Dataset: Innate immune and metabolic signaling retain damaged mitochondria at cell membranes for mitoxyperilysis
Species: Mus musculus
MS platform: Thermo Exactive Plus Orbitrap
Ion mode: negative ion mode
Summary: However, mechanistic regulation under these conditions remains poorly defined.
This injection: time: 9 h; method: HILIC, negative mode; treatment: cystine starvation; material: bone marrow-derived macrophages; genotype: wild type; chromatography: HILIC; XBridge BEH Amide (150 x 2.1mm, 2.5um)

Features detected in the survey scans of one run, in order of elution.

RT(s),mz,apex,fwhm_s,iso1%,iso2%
2128,118.9985,3.2e4,453,-,-
2210,115.0037,4.2e4,68,-,-
2212,88.9879,4.8e5,55,2,-
2300,115.0036,4.2e4,43,-,-
2303,133.0143,6.6e5,763,-,-
2330,103.9989,1.4e5,1043,-,-
2338,118.0227,4.0e4,693,-,-
2373,101.0244,1.9e5,1181,-,-
2378,103.0401,7.7e4,1223,-,-
2381,115.0036,4.1e4,96,-,-
2386,99.0087,8.5e4,1128,-,-
2391,268.9419,4.5e5,615,-,-
2391,226.9315,5.9e4,560,-,-
2453,134.8661,5.1e4,411,-,-
2456,304.9087,9.3e4,513,-,-
2468,115.0036,4.1e4,70,-,-
2494,149.0091,6.3e4,603,-,-
2494,208.9209,5.8e4,483,-,-
2496,88.9879,5.0e5,271,-,-
2501,61.9878,6.2e5,1083,-,-
2501,105.0193,5.9e4,319,-,-
2504,117.0557,6.3e4,1070,-,-
2509,88.0038,1.9e5,63,-,-
2509,132.0302,1.5e5,20,-,-
2509,76.9877,1.2e5,22,-,-
2509,130.0145,4.6e4,17,-,-
2509,239.1287,4.3e4,12,-,-
2509,103.0149,4.1e4,48,-,-
2509,60.9926,3.2e4,50,-,-
2511,236.1053,7.6e5,10,-,-
2511,74.0244,5.8e5,17,-,-
2511,221.1546,4.4e5,10,-,-
2511,90.0195,3.5e5,35,-,-
2511,309.1706,3.5e5,10,-,-
2511,114.0197,3.4e5,65,-,-
2511,96.0091,3.3e5,27,-,-
2511,251.0956,2.9e5,7,-,-
2511,116.0353,2.5e5,17,-,-
2511,100.0040,1.8e5,15,-,-
2511,220.1465,1.4e5,10,-,-
2511,91.0035,7.3e4,108,-,-
2511,327.1811,6.5e4,12,-,-
2511,112.0040,5.9e4,25,-,-
2511,158.1267,5.5e4,12,-,-
2511,155.1077,3.6e4,40,-,-
2511,118.0145,3.4e4,15,-,-
2514,171.1391,1.1e6,10,6,-
2514,84.0089,2.9e5,15,-,-
2514,111.0200,2.6e5,15,-,-
2514,102.0197,2.0e5,15,-,-
2514,72.0087,1.5e5,17,-,-
2514,363.2210,1.4e5,10,-,-
2514,125.8992,1.3e5,15,-,-
2514,227.1651,9.1e4,10,-,-
2514,329.2332,9.0e4,10,-,-
2514,69.0090,8.0e4,15,-,-
2514,215.1650,7.3e4,17,-,-
2514,213.1496,7.1e4,37,-,-
2514,129.0306,6.5e4,12,-,-
2514,285.2069,6.0e4,15,-,-
2514,71.0135,4.9e4,125,-,-
2514,115.0149,3.6e4,12,-,-
2514,283.1912,3.5e4,15,-,-
2514,127.0149,3.3e4,12,-,-
2514,257.1756,3.3e4,20,-,-
2514,117.0305,3.2e4,10,-,-
2514,183.1388,3.1e4,25,-,-
2514,126.0197,3.1e4,15,-,-
2516,86.0246,6.2e5,15,2,-
2516,113.0357,4.3e5,12,-,-
2516,97.0407,3.3e5,15,-,-
2516,92.0253,3.3e5,12,-,-
2516,95.0250,3.2e5,12,-,-
2516,185.1546,2.5e5,10,-,-
2516,107.0251,2.3e5,12,-,-
2516,125.0357,2.3e5,12,-,-
2516,82.0296,2.2e5,15,-,-
2516,65.0140,2.1e5,10,-,-
2516,99.0200,1.9e5,15,-,-
2516,313.2382,1.7e5,12,17,-
2516,122.0360,1.5e5,12,-,-
2516,65.9981,1.5e5,12,-,-
2516,136.0516,1.4e5,12,-,-
2516,243.1962,1.2e5,10,-,-
2516,241.1807,1.1e5,12,-,-
2516,134.0360,9.7e4,12,-,-
2516,137.0356,8.7e4,15,-,-
2516,108.0203,8.3e4,12,-,-
2516,255.1965,7.9e4,10,-,-
2516,257.2120,7.1e4,10,-,-
2516,311.2226,6.8e4,12,-,-
2516,152.0466,6.7e4,12,-,-
2516,141.0306,6.7e4,17,-,-
2516,361.2054,6.2e4,10,-,-
2516,101.0356,6.2e4,15,-,-
2516,155.0462,6.0e4,15,-,-
2516,123.0200,5.7e4,12,-,-
2516,112.0404,5.5e4,22,-,-
2516,139.0513,5.3e4,12,-,-
2516,115.0512,5.0e4,15,-,-
2516,87.0198,4.7e4,17,-,-
2516,138.0309,4.7e4,12,-,-
2516,197.1545,4.6e4,10,-,-
2516,100.0404,4.3e4,20,-,-
2516,110.0247,3.9e4,17,-,-
2516,164.0466,3.7e4,15,-,-
2516,287.2225,3.5e4,15,-,-
2516,131.0462,3.4e4,12,-,-
2516,143.0461,3.2e4,15,-,-
2519,109.0408,7.1e5,12,3,-
2519,213.1860,6.3e5,10,9,-
2519,106.0411,5.8e5,15,-,-
2519,265.1477,5.7e5,7,-,-
2519,114.9363,4.5e5,12,-,-
2519,271.2276,3.6e5,10,-,-
2519,269.2119,3.4e5,10,-,-
2519,91.0301,2.8e5,12,-,-
2519,116.9345,2.5e5,12,-,-
2519,138.0197,1.0e5,12,-,-
2519,148.0517,9.9e4,10,-,-
2519,315.2540,9.4e4,10,-,-
2519,127.0513,8.8e4,12,-,-
2519,110.0360,8.2e4,12,-,-
2519,121.0407,7.7e4,12,-,-
2519,174.9469,7.7e4,25,-,-
2519,140.0465,6.6e4,10,-,-
2519,309.1739,6.5e4,7,-,-
2519,124.0516,6.3e4,15,-,-
2519,283.2276,6.3e4,12,-,-
2519,277.1441,6.0e4,15,-,-
2519,130.0410,4.7e4,15,-,-
2519,154.0623,4.3e4,22,-,-
2519,123.0564,4.3e4,15,-,-
2519,248.0796,3.9e4,10,-,-
2519,119.0250,3.7e4,15,-,-
2519,98.0359,3.7e4,10,-,-
2519,94.0298,3.6e4,17,-,-
2519,166.0622,3.4e4,10,-,-
2519,169.0618,3.2e4,15,-,-
2521,241.2173,9.1e5,10,11,-
2521,325.1843,8.9e5,10,-,-
2521,311.1686,6.2e5,10,-,-
2521,297.2434,5.8e5,10,17,-
2521,339.2000,5.2e5,7,-,-
2521,299.2590,2.4e5,10,-,-
2521,377.2368,2.0e5,7,-,-
2521,253.2171,1.8e5,10,-,-
2521,239.9699,1.3e5,10,-,-
2521,239.0595,1.1e5,7,-,-
2521,295.2277,1.1e5,10,-,-
2521,151.0401,8.9e4,15,-,-
2521,223.0282,7.8e4,7,-,-
2521,267.2326,7.2e4,12,-,-
2521,250.1447,5.9e4,12,-,-
2521,132.0567,5.4e4,12,-,-
2521,241.9682,4.6e4,15,-,-
2521,203.8689,4.6e4,17,-,-
2521,120.0568,4.3e4,12,-,-
2521,215.9156,4.3e4,10,-,-
2521,205.8671,4.1e4,7,-,-
2521,327.2540,4.1e4,12,-,-
2521,311.9745,3.7e4,10,-,-
2521,369.3009,3.6e4,12,-,-
2521,279.2324,3.5e4,10,-,-
2524,416.0220,8.3e5,10,-,-
2524,281.2484,3.8e5,12,16,-
2524,269.2483,2.6e5,12,15,-
2524,196.9843,1.2e5,10,-,-
2524,351.2208,9.5e4,12,-,-
2524,341.2696,8.3e4,12,-,-
2524,473.2824,7.5e4,10,-,-
2524,297.2796,4.5e4,17,-,-
2524,216.9233,4.1e4,30,-,-
2524,165.0409,3.1e4,10,-,-
2526,166.9838,8.6e5,82,2,5
2526,352.2130,1.9e5,10,25,-
2526,221.1546,1.5e5,10,-,-
2526,235.1212,1.5e5,10,-,-
2526,269.8892,1.2e5,37,-,-
2526,271.8873,1.1e5,40,-,-
2526,208.0979,5.5e4,10,-,-
2526,295.2642,5.0e4,15,-,-
2526,209.1546,4.0e4,10,-,-
2526,174.9547,3.7e4,653,-,-
2526,292.1917,3.6e4,10,-,-
2528,233.1546,3.3e5,15,16,-
2528,274.1810,2.9e5,12,-,-
2528,428.8735,5.6e4,12,-,-
2528,430.8705,4.9e4,10,-,-
2528,156.8948,3.9e4,62,-,-
2528,207.1390,3.3e4,12,-,-
2531,154.9475,2.7e5,535,-,-
2531,215.0514,2.2e5,10,11,-
2531,233.0276,1.2e5,12,-,-
2531,206.1550,7.7e4,10,-,-
2531,167.9833,6.1e4,72,-,-
2531,162.8934,6.0e4,82,-,-
2531,470.2542,4.8e4,27,39,-
2533,196.9943,2.7e5,72,-,-
2533,238.8772,1.5e5,47,-,-
2533,482.2541,1.2e5,50,50,-
2533,144.0454,3.8e4,17,-,-
2533,238.8699,3.6e4,80,-,-
2536,172.9580,6.9e5,685,-,-
2536,247.8428,6.7e5,52,3,27
2536,245.8448,6.0e5,55,3,-
2536,236.8790,1.5e5,52,-,-
2536,232.7637,9.2e4,52,-,-
2536,310.7330,7.9e4,55,-,-
2536,307.0773,7.8e4,17,25,-
2536,336.7756,7.7e4,47,-,-
2536,289.0867,7.1e4,20,18,-
2536,220.9708,6.7e4,72,-,-
2536,173.9574,6.2e4,92,-,-
2536,221.0305,5.4e4,75,-,-
2536,240.8706,5.2e4,77,-,-
2536,334.7775,5.1e4,45,-,-
2536,258.0517,4.5e4,10,-,-
2536,316.7265,4.5e4,50,-,-
2536,338.7735,4.3e4,42,-,-
2536,169.0658,3.9e4,10,-,-
2536,159.8938,3.6e4,87,-,-
2538,391.2886,5.7e5,20,18,3
2538,138.8602,1.8e5,123,-,-
2538,314.7286,1.0e5,52,-,-
2538,237.8710,3.8e4,47,-,-
2538,234.8719,3.7e4,65,-,-
2538,306.0763,3.3e4,85,-,-
2538,251.8381,3.3e4,52,-,-
2541,234.7613,5.3e4,60,-,-
2541,203.8532,4.3e4,55,-,-
2541,160.8927,4.2e4,92,-,-
2543,312.7309,1.4e5,57,-,-
2543,256.9608,4.5e4,135,-,-
2543,201.8551,4.3e4,55,-,-
2548,760.5172,3.6e4,100,-,-
2548,99.0064,3.1e4,123,-,-
2551,465.3071,3.6e5,25,22,6
2551,232.9245,7.5e4,103,-,-
2551,230.7661,6.0e4,57,-,-
2551,441.2627,4.0e4,25,-,-
2553,468.2815,3.2e4,27,-,-
2556,210.9315,4.2e4,63,-,-
2558,208.9345,1.0e5,68,-,-
2558,95.9801,3.1e4,103,-,-
2561,94.9806,7.6e5,130,-,-
2561,788.5482,8.2e4,123,47,-
2561,166.8331,3.5e4,55,-,-
2563,164.8362,4.9e5,63,-,-
2563,813.9809,7.9e4,45,99,-
2563,158.8467,7.3e4,63,-,-
2563,161.8424,3.1e4,63,-,-
2563,163.8395,3.1e4,45,-,-
2566,843.9933,7.9e4,45,92,-
2566,236.1766,5.1e4,13,-,-
2576,76.9697,1.1e5,115,-,-
2583,193.1709,4.2e4,13,-,-
2586,176.9836,3.5e4,108,-,-
2596,710.3165,4.7e4,38,-,-
2596,159.8868,3.2e4,75,-,-
2604,143.8652,1.6e5,98,-,-
2606,187.8611,6.6e5,103,-,-
2606,189.8581,4.3e5,88,-,-
2606,738.3477,7.5e4,45,-,-
2606,191.8551,5.2e4,100,-,-
2609,141.8681,2.8e5,90,-,-
2616,766.3805,7.2e4,48,40,-
2619,168.8870,3.8e4,65,-,-
2626,214.8799,9.7e4,65,-,-
2626,245.8945,5.4e4,73,-,-
2626,216.8803,3.9e4,68,-,-
2656,130.9312,1.8e5,96,-,-
2656,132.9294,6.3e4,101,-,-
